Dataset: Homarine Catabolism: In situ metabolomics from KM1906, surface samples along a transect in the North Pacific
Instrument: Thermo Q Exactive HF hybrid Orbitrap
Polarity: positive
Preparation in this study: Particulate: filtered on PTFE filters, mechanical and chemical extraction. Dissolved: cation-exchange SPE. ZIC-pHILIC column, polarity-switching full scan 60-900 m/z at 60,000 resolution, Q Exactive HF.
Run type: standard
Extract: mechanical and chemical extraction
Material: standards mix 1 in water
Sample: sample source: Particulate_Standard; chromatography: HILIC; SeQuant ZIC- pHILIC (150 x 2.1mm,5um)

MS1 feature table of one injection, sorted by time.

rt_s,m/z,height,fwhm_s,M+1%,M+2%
83,569.098,7.8e4,8,26,-
83,391.074,2.1e4,5,-,-
83,230.916,2.1e4,54,-,-
83,227.319,1.9e4,14,-,-
85,554.176,4.1e4,6,57,-
85,502.160,3.4e4,9,-,-
85,357.968,2.6e4,89,-,-
85,492.405,2.5e4,20,-,-
85,340.394,1.9e4,11,-,-
86,466.176,5.7e4,9,-,-
86,628.195,4.0e4,6,50,-
86,702.214,2.9e4,6,-,-
86,371.102,2.4e4,7,-,-
86,154.086,2.3e4,8,-,-
86,447.347,2.0e4,20,-,-
86,231.159,1.9e4,18,-,-
86,474.129,1.9e4,7,-,-
87,389.112,4.1e4,7,-,-
87,480.158,3.9e4,6,-,-
87,503.192,2.0e4,5,-,-
87,300.202,1.9e4,24,-,-
88,223.064,3.8e4,11,-,-
88,297.083,3.4e4,7,-,-
88,494.207,3.1e4,7,-,-
88,399.109,2.3e4,72,-,-
89,488.181,9.4e4,8,21,-
89,563.111,6.9e4,9,38,-
89,453.048,4.0e4,8,-,-
89,216.095,3.2e4,21,-,-
89,151.042,2.6e4,6,-,-
89,170.154,2.3e4,61,-,-
89,347.060,2.3e4,5,-,-
89,124.112,2.0e4,32,-,-
89,142.004,1.9e4,5,-,-
90,370.136,1.0e5,8,17,-
90,608.169,6.8e4,9,27,-
90,342.106,4.6e4,10,-,-
90,105.037,3.5e4,9,-,-
90,459.056,3.3e4,8,-,-
90,393.286,2.9e4,6,-,-
